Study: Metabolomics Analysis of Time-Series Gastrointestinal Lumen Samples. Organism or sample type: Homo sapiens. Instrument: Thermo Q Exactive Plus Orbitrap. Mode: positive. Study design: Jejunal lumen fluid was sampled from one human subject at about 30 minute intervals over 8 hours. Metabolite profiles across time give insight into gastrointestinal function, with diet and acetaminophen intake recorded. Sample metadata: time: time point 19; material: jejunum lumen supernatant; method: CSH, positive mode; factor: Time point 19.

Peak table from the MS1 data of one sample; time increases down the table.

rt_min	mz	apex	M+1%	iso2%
1.69	374.3030	8.3e4	-	-
1.69	325.2362	3.2e5	17	-
1.69	172.1339	1.5e5	-	-
1.70	260.1522	1.0e5	-	-
1.70	418.8814	9.3e4	-	-
1.73	284.3324	4.1e5	20	-
1.73	214.0646	1.0e5	-	-
1.74	491.2939	1.2e5	-	-
1.75	214.0362	3.4e5	-	-
1.75	346.8822	1.6e5	-	-
1.75	214.0324	4.8e5	-	-
1.75	214.0747	3.3e5	-	-
1.75	164.9307	8.4e4	-	-
1.76	240.1814	9.5e4	-	-
1.77	214.1504	4.7e5	-	-
1.77	142.0044	2.9e5	-	-
1.77	196.1216	8.4e4	-	-
1.78	426.3593	2.1e5	37	-
1.78	214.0678	1.4e5	-	-
1.78	548.3735	1.0e5	-	-
1.78	135.1021	5.1e5	-	-
1.78	402.3594	1.2e5	-	-
1.78	214.1164	1.1e5	-	-
1.78	413.2679	8.8e4	-	-
1.80	127.5868	3.9e5	-	-
1.80	127.5898	2.7e5	-	-
1.80	548.3135	1.8e5	-	-
1.80	590.2984	1.7e5	19	-
1.80	594.3104	1.4e5	51	-
1.80	668.3146	1.3e5	21	-
1.80	127.8376	1.2e5	-	-
1.80	510.1443	1.1e5	-	-
1.80	730.2855	9.7e4	-	-
1.80	196.1191	9.5e4	-	-
1.80	510.5617	9.4e4	-	-
1.80	127.8405	8.5e4	-	-
1.80	736.3024	8.4e4	-	-
1.81	600.3272	4.3e5	26	-
1.81	325.2363	1.1e5	-	-
1.81	477.3556	1.2e5	-	-
1.83	214.0642	8.2e4	-	-
1.85	214.1501	4.0e5	-	-
1.86	135.1021	5.2e5	-	-
1.87	139.1235	5.2e5	-	-
1.88	214.0745	3.2e5	-	-
1.88	688.5232	1.4e5	52	-
1.89	214.0713	2.4e5	-	-
1.89	644.4970	1.7e5	36	-
1.89	214.1128	1.5e5	-	-
1.89	196.2226	8.6e4	-	-
1.90	600.4707	2.6e5	42	-
1.90	283.2757	9.7e4	-	-
1.92	556.4444	3.5e5	31	-
1.92	512.4178	4.4e5	26	-
1.93	468.3914	4.0e5	31	-
1.93	196.1810	1.8e5	-	-
1.93	198.1968	1.3e5	-	-
1.93	425.2679	1.3e5	-	-
1.93	196.2200	1.0e5	-	-
1.93	460.8700	9.6e4	-	-
1.94	214.0307	4.6e5	-	-
1.94	220.9353	3.6e5	-	-
1.94	213.2289	1.4e5	-	-
1.94	214.9574	1.3e5	-	-
1.94	198.1945	1.2e5	-	-
1.94	324.8945	9.4e4	-	-
1.95	424.3649	3.8e5	30	-
1.95	320.3175	1.7e5	-	-
1.95	313.2151	1.0e5	-	-
1.95	363.3120	9.2e4	-	-
1.95	336.2910	8.8e4	-	-
1.95	364.3434	8.4e4	-	-
1.95	380.3388	3.1e5	22	-
1.95	336.3121	2.3e5	-	-
1.95	275.2592	2.3e5	-	-
1.95	292.2859	1.6e5	-	-
1.95	319.2856	1.4e5	-	-
1.95	336.3275	1.3e5	-	-
1.95	297.2416	1.1e5	-	-
1.95	214.0611	9.4e4	-	-
1.97	214.0362	4.1e5	-	-
1.97	350.8940	1.2e5	-	-
1.98	420.8867	8.9e4	-	-
1.98	196.1214	1.0e5	-	-
1.98	196.1565	8.9e4	-	-
1.99	392.8823	8.8e4	-	-
2.00	144.9828	2.4e5	-	-
2.00	214.0645	1.1e5	-	-
2.00	196.1803	1.6e5	-	-
2.00	164.9307	1.0e5	-	-
2.01	415.3910	2.3e5	32	-
2.01	425.2679	1.4e5	-	-
2.01	262.1790	1.1e5	-	-
2.03	142.0043	2.8e5	-	-
2.03	524.3736	2.0e5	15	-
2.04	401.2680	8.4e4	-	-
2.04	173.0792	8.3e4	-	-
2.05	214.1447	3.2e5	-	-
2.06	171.1498	2.9e5	-	-
2.06	311.2572	1.4e5	-	-
2.06	508.1908	9.9e4	27	-
2.06	214.1267	9.3e4	-	-
2.06	282.9063	8.2e4	-	-
2.07	306.3015	2.7e5	-	-
2.07	214.0368	2.6e5	-	-
2.07	360.3641	1.3e5	-	-
2.07	374.3046	9.3e4	-	-
2.07	397.3805	8.3e4	-	-
2.08	352.3227	1.6e5	-	-
2.08	198.1961	1.2e5	-	-
2.08	198.2362	8.1e4	-	-
2.08	289.2748	2.2e5	15	-
2.08	350.3281	1.2e5	-	-
2.08	228.1971	1.0e5	-	-
2.10	334.3329	2.7e5	-	-
2.10	403.3548	2.2e5	-	-
2.10	252.0468	1.7e5	-	-
2.10	339.2520	1.1e5	-	-
2.11	142.0044	2.9e5	-	-
2.11	393.2420	1.2e5	-	-
2.11	159.0273	1.0e5	-	-
2.11	214.1501	4.1e5	-	-
2.11	355.2853	8.3e4	-	-
2.13	214.0714	2.4e5	-	-
2.13	214.0646	9.0e4	-	-
2.13	418.8817	8.3e4	-	-
2.14	135.1021	4.8e5	-	-
2.14	401.2679	1.6e5	22	-
2.15	142.1597	9.8e4	-	-
2.16	142.0044	2.9e5	-	-
2.16	214.1171	1.1e5	-	-
2.16	214.0610	1.1e5	-	-
2.18	403.3547	4.8e5	19	-
2.18	380.2788	1.2e5	-	-
2.19	200.1654	1.2e5	-	-
2.20	464.3237	2.8e5	-	-
2.20	492.3550	2.2e5	43	-
2.20	214.0680	1.4e5	-	-
2.20	311.1478	8.4e4	-	-
2.20	469.2793	1.5e5	-	-
2.21	198.1775	2.6e5	-	-
2.21	196.1622	1.4e5	-	-
2.22	614.3434	1.4e5	-	-
2.22	214.9575	1.4e5	-	-
2.22	196.1565	1.1e5	-	-
2.23	131.0907	1.2e5	-	-
2.23	334.3330	9.0e4	-	-
2.23	393.2419	8.5e4	-	-
2.24	228.1971	1.2e5	-	-
2.27	196.1809	1.7e5	-	-
2.28	144.9828	2.0e5	-	-
2.29	504.3081	1.0e5	-	-
2.30	360.3640	3.0e5	28	-
2.30	140.0687	1.2e5	-	-
2.32	450.8412	9.3e4	-	-
2.32	282.2805	8.7e4	-	-
2.32	432.3704	1.2e5	-	-
2.33	237.0774	8.9e4	-	-
2.35	222.1471	1.3e5	-	-
2.36	214.1061	3.5e5	-	-
2.36	464.3236	1.9e5	43	-
2.36	380.2787	1.5e5	-	-
2.36	200.1654	1.4e5	-	-
2.36	414.8701	1.2e5	-	-
2.36	528.8579	9.1e4	-	-
2.36	492.3551	2.1e5	27	-
2.36	469.2794	1.5e5	-	-
2.36	314.2854	8.9e4	-	-
2.38	196.1794	1.8e5	-	-
2.38	214.0668	1.2e5	-	-
2.38	214.1164	1.1e5	-	-
2.38	159.0272	9.8e4	-	-
2.39	158.0351	1.1e5	-	-
2.39	550.3887	9.0e4	-	-
2.39	197.1682	1.1e5	-	-
2.39	418.8815	9.9e4	-	-
2.39	456.8583	9.0e4	-	-
2.40	256.2644	1.4e5	-	-
2.40	198.2381	8.6e4	-	-
2.42	282.9064	8.9e4	-	-
2.43	369.3854	2.2e5	-	-
2.43	434.0186	1.0e5	-	-
2.44	218.1522	8.3e4	-	-
2.45	385.3805	1.0e5	-	-
2.46	164.1370	8.4e4	-	-
2.47	214.1129	1.4e5	-	-
2.47	214.0365	2.9e5	-	-
2.48	149.0239	2.1e5	-	-
2.48	270.2804	1.1e5	-	-
2.49	356.9108	3.1e5	-	-
2.51	214.0301	3.6e5	-	-
2.51	196.1215	8.8e4	-	-
2.53	312.3637	1.0e5	-	-
2.54	142.0044	2.9e5	-	-
2.54	196.1806	1.8e5	-	-
2.54	214.1163	1.5e5	-	-
2.54	483.2261	9.6e4	-	-
2.54	369.2416	9.2e4	-	-
2.54	135.1021	5.2e5	-	-
2.54	415.2381	1.1e5	-	-
